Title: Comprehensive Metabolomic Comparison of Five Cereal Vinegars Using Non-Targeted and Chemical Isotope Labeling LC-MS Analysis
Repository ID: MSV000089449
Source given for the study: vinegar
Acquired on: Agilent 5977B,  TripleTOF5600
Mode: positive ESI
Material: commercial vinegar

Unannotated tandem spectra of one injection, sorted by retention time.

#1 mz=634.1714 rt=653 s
Ion m/z,abundance
70.0668,521
104.0615,374
141.9982,350
153.0667,408
173.1209,1921
200.1060,493
201.1123,2559
211.9915,401
240.9878,342
245.1117,514
256.0226,323
261.1826,356
298.0353,412
298.0490,504
299.0485,2898
300.0524,1141
301.0448,986
312.0310,389
314.0413,682
317.0611,392
319.1667,328
341.0560,508
344.0442,10000
345.0575,3025
390.0534,2200
390.0887,652
447.1794,620
447.6825,660
451.1145,2416
502.2711,822
542.1646,8184
560.1779,521
588.1319,489
588.1702,2668
616.1993,364
616.2563,364

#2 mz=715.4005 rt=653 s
Ion m/z,abundance
70.0659,458
183.1492,1954
211.1442,1836
226.1194,403
229.1535,2028
245.1878,276
342.1966,358
342.2390,10000
355.1618,207
375.2101,261

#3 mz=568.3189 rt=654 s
Ion m/z,abundance
70.0680,2043
86.1002,660
130.0528,322
147.0779,989
148.0698,295
148.0826,408
183.1508,1432
211.1421,1652
227.0991,223
229.1533,876
230.1602,204
244.1288,4517
245.1164,10000
255.1341,220
278.2130,224
324.2334,873
327.2090,438
328.2189,536
338.1287,223
344.2013,450
358.2054,331
393.2817,214
453.2312,516
455.2380,689
550.3248,379

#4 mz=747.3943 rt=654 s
Ion m/z,abundance
70.0676,652
120.0817,2620
166.0861,10000
181.0973,5034
209.0925,6548
215.1392,436
242.1510,232
243.1347,1020
263.1398,714
356.1633,940
373.2422,310
374.1697,5688

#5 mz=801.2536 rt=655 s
Ion m/z,abundance
191.0782,349
237.0302,372
265.0269,1103
272.1508,145
281.0237,1345
337.0351,202
339.0808,182
366.0984,284
383.0939,687
384.0989,1400
396.1555,328
410.0683,433
427.2806,151
428.0873,6680
428.1962,182
428.2825,318
429.1027,464
430.0985,376
504.2411,197
557.1556,259
592.1475,134
593.1568,522
593.1799,692
634.1617,166
635.1771,253
636.1752,5850
636.2342,227
637.1574,145
783.2205,369
783.2473,415
798.6983,237
801.2604,10000

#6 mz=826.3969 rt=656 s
Ion m/z,abundance
70.0676,262
147.0768,490
226.1200,894
227.1223,739
244.1302,1915
245.1316,1096
246.1350,712
262.1548,685
343.1835,250
355.1721,254
373.1882,663
374.1859,947
375.1949,725
396.1451,358
452.1845,287
452.2205,382
453.1945,728
453.2251,981
454.2120,301
454.2340,287
469.2473,535
470.2484,1935
471.2153,293
471.2486,1660
472.2543,454
554.2823,317
581.2768,632
582.2681,1465
582.2966,704
583.2700,2158
583.2906,1157
617.3112,540
618.3167,834
680.3292,352
808.4026,532
826.3975,10000

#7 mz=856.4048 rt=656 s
Ion m/z,abundance
209.0983,294
240.0947,884
241.0963,373
257.1259,471
263.1387,2820
264.1426,1521
292.1307,219
343.1913,210
351.1259,522
352.1487,255
360.1900,8809
361.1964,9526
368.1540,878
369.1640,536
385.1764,385
462.1680,324
470.2590,294
471.2290,605
472.2413,246
479.1998,396
481.2316,231
483.1859,1107
483.2256,431
483.2855,232
489.2518,734
496.2070,1086
497.2125,771
593.2603,404
594.2695,807
600.2907,222
741.3026,308
810.3969,258
839.3172,218
839.3598,459
839.4122,306
856.3984,10000

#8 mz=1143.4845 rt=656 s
Ion m/z,abundance
396.1536,10000
397.1558,5820
769.3145,2891
770.3227,7544
1143.4901,453

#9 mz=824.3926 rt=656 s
Ion m/z,abundance
70.0674,498
115.0877,411
120.0824,497
130.0511,213
147.0764,877
181.0980,221
198.1237,199
209.0925,269
217.1358,364
226.1189,4321
227.1066,345
244.1298,6699
245.1276,388
262.1545,2107
354.1782,238
355.1619,458
373.1892,3381
425.2220,418
434.2050,267
451.2338,469
452.2151,2257
453.2051,381
469.2432,5664
470.2405,3450
553.2756,767
581.2721,8442
616.3074,2769
678.3259,268
806.3833,600
807.3535,268
807.3878,234
821.7610,188
824.3942,10000

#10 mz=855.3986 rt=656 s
Ion m/z,abundance
240.0974,698
257.1253,393
263.1407,2195
351.1329,428
360.1931,10000
368.1585,989
385.1833,369
470.2332,214
479.1835,304
488.2566,590
496.2084,1046
593.2597,441
593.2847,273
838.3494,221
855.4019,4844

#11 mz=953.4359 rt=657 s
Ion m/z,abundance
147.0788,359
181.0959,198
209.0946,510
217.1339,623
240.0986,814
244.1283,2482
258.1083,925
292.1301,281
337.1554,226
338.1340,663
342.1803,182
354.1876,227
355.1593,1296
438.2021,548
448.1790,187
466.1930,4441
488.2492,2695
502.2369,204
562.2531,193
563.2504,1672
580.2412,631
598.3024,229
616.3040,275
665.3014,436
682.3201,3271
693.3124,188
710.3171,8418
838.3584,228
950.4041,228
953.4378,10000

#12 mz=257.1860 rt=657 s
Ion m/z,abundance
69.0715,875
70.0671,9414
86.0972,2871
116.0679,239
144.1010,10000
257.1846,343

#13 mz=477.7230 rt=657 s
Ion m/z,abundance
56.0511,1376
70.0662,6958
71.0712,775
84.0468,2993
101.0732,1437
102.0567,1237
110.0706,1713
120.0802,1677
129.0641,928
130.0516,2328
147.0784,3330
148.0766,745
181.1008,6553
185.1205,833
209.0925,4871
210.0931,1332
212.0998,1783
217.1271,1804
227.1022,1384
233.1553,1246
233.1720,1403
240.0997,3320
244.1310,10000
245.1257,639
245.1389,959
258.1051,1968
261.1647,660
293.1366,1398
310.1476,1438
337.1556,1499
338.1345,2252
346.1575,1519
355.1637,1538
466.1965,2424
467.1834,1323
467.2007,1765

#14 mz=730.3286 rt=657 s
Ion m/z,abundance
70.0655,1074
71.0671,404
152.0545,591
216.0661,1670
217.0685,530
217.0914,442
217.1304,2898
218.1332,886
219.1411,932
242.0926,653
245.1134,7324
246.1175,4211
247.1167,3652
271.1031,889
337.1423,2974
338.1564,827
338.1680,496
339.1383,552
339.1580,1381
355.1850,565
356.1566,509
357.1570,3508
457.2182,897
458.2324,898
484.2181,989
485.2292,925
486.2282,2578
489.2254,530
489.2539,796
490.2368,1394
491.2128,532
491.2317,2120
491.2556,465
712.3039,480
712.3622,640
730.3262,10000

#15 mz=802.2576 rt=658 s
Ion m/z,abundance
237.0403,515
249.0878,377
265.0200,350
265.0340,1205
266.0385,623
281.0204,1631
282.0242,721
350.1187,402
374.1761,877
383.0612,374
384.0916,1123
385.1026,1874
391.1885,378
393.2848,473
396.1430,570
397.1537,381
410.0934,870
428.0906,6436
428.1732,494
429.0923,6099
429.1696,1533
429.2644,742
429.2800,1427
429.2982,1875
431.1101,396
441.2193,401
459.2306,1125
576.1446,458
593.1937,1395
594.1734,1047
619.1427,475
636.1714,1686
636.2039,482
637.1779,6777
784.2372,936
802.2609,10000

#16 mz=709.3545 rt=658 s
Ion m/z,abundance
86.0974,1310
120.0813,414
143.1192,332
166.0855,2544
171.1119,1877
177.1024,338
223.1048,2443
296.2388,235
336.1906,10000
374.1699,492
450.2295,207
691.2097,257
709.3444,994

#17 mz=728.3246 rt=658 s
Ion m/z,abundance
70.0671,1011
129.0679,217
212.1043,237
217.1333,3569
227.1010,200
240.0995,932
245.1140,10000
309.1544,399
337.1520,1761
456.2193,1661
484.2204,2150
489.2359,3875
581.2729,228
710.3083,271
728.3243,4106

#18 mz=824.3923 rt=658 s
Ion m/z,abundance
70.0678,342
115.0888,325
120.0806,322
130.0505,152
147.0761,580
181.1000,207
198.1214,154
209.0879,236
217.1340,252
226.1189,2925
227.1051,338
244.1294,4932
245.1299,346
262.1557,1317
328.1669,178
355.1650,159
356.1643,217
373.1889,2371
425.2258,319
434.2137,171
451.2105,159
451.2470,214
451.2887,210
452.2131,1763
453.2212,210
469.2428,4587
470.2386,2435
553.2712,418
581.2747,7529
599.2832,161
616.3083,1990
678.2958,159
678.3291,220
806.3826,577
807.3823,233
824.3932,10000

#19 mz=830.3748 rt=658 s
Ion m/z,abundance
70.0661,723
181.1009,536
209.0950,1344
213.1221,1115
226.1182,4668
227.1197,1351
244.1318,2542
245.1138,3210
245.1300,936
246.1182,989
373.1734,385
374.1752,771
439.2295,696
452.2067,1271
453.2084,1555
454.2079,1132
456.1581,425
457.1737,1349
457.1916,426
457.2303,1846
457.2505,2898
457.2764,852
457.2990,1562
458.1924,640
470.2295,6382
471.2010,1225
471.2251,4600
474.2325,434
475.2325,579
585.2520,1768
585.2739,2329
586.2540,2251
586.2807,3923
618.3121,991
812.3633,568
830.3721,10000

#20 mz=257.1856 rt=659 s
Ion m/z,abundance
69.0725,1265
70.0674,10000
86.0980,4172
116.0709,369
144.1017,8281
257.1847,530

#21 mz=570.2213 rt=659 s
Ion m/z,abundance
70.0659,3821
71.0698,2199
86.1028,2420
110.0708,684
120.0802,10000
136.0022,3041
144.1023,783
155.0791,1624
166.0816,9243
173.0912,2573
177.0536,867
181.0967,6560
209.0914,6127
219.0972,5789
226.0748,980
229.1610,1974
246.0712,3068
249.1090,2059
249.1262,6177
278.0508,5438
342.1024,4822
374.1609,7568
374.1829,8198
383.2188,2552
397.1609,1299
412.1697,3971
463.1735,5611
508.2427,1470
509.1818,4414
552.2572,4596
570.2236,9343

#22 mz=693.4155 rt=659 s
Ion m/z,abundance
70.0681,566
116.0756,280
144.1024,5938
166.0935,515
209.0842,231
209.1026,231
226.1148,1138
229.1449,423
229.1592,212
257.1859,10000
316.1890,284
320.1057,286
341.1770,1212
341.2012,221
385.2258,235
437.2267,2164
437.2460,1625
580.2289,289
675.1573,208
675.3004,415

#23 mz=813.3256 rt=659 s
Ion m/z,abundance
97.0250,389
120.0776,432
149.0597,321
166.0901,594
177.0546,7129
178.0584,2886
181.1035,354
195.0670,1057
230.1577,499
273.0691,326
291.0934,786
309.0947,10000
310.1052,8745
342.1259,487
373.1742,508
374.1710,1527
399.1715,1052
405.1167,1060
406.1222,1459
418.1420,404
439.1602,414
439.2194,414
439.2403,828
440.1190,414
440.2026,759
440.2330,552
441.1326,2488
442.1398,3445
550.1351,617
574.2005,473
769.2300,821
769.3996,365
793.2788,1112
795.2814,371
795.3670,1113
813.3307,1688

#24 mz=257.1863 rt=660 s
Ion m/z,abundance
56.0515,226
57.0610,219
69.0715,1541
70.0665,10000
86.0966,4568
116.0699,403
144.1005,9517
257.1847,440

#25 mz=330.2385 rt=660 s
Ion m/z,abundance
55.0592,1473
56.0515,637
70.0689,1306
72.0822,7417
79.0572,1009
86.0975,7852
98.9883,1693
120.0828,933
136.0793,662
156.0726,1063
158.0987,1427
166.0910,366
171.0859,1113
181.0614,764
185.1634,10000
194.0837,395
207.0766,2859
213.1548,4971
217.1586,1254
237.1062,437
295.1257,2925

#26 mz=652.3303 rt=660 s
Ion m/z,abundance
86.0953,287
136.0733,225
147.0478,250
201.1260,255
231.0774,939
249.0860,667
249.1676,305
279.1385,924
279.1730,1242
332.2167,375
376.1876,2959
396.1539,10000
519.2822,410
537.2383,298
652.3273,591

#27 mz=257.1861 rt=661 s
Ion m/z,abundance
69.0719,1226
70.0671,10000
86.0979,4094
116.0712,356
144.1021,7588
257.1862,504

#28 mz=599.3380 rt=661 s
Ion m/z,abundance
70.0669,746
86.0982,1321
131.1165,929
144.1032,323
208.0957,663
208.1070,226
214.1591,407
225.1243,1256
227.0915,288
242.1506,6187
244.1291,465
245.1136,10000
257.1796,349
325.1179,219
341.1826,753
355.2131,278
355.2358,2964
356.1472,459
358.1973,2388
452.2884,259
582.3140,252

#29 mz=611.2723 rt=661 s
Ion m/z,abundance
70.0672,1427
120.0797,2896
144.0986,528
166.0852,10000
169.1297,748
181.0978,3746
209.0905,5975
241.1506,513
243.1321,343
244.1238,1441
245.1107,758
252.0498,280
257.1907,1164
263.1380,1639
263.1536,535
266.9976,432
267.1279,288
267.9955,504
281.0613,443
282.1104,296
295.1332,529
334.1046,322
355.0750,622
356.0681,1080
356.1627,996
374.1722,9413
374.2256,894
401.9707,397
417.2258,629
424.6650,363
440.2310,277
513.1288,299
514.2867,799
593.1938,322
593.2575,429
593.3005,322

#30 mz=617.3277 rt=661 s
Ion m/z,abundance
70.0668,1163
115.0914,414
120.0779,242
144.1039,441
145.1026,177
173.1328,339
197.1264,103
198.1164,259
211.1399,107
214.1372,161
214.1640,161
226.1181,3818
244.1332,172
249.1188,232
257.1921,1091
258.1786,236
258.1921,118
274.1228,244
279.1223,768
279.1349,1006
321.1867,461
326.1953,199
337.1334,202
339.2000,4736
392.2065,1493
392.2238,510
406.1957,296
553.2437,778
600.2890,540
617.3328,10000
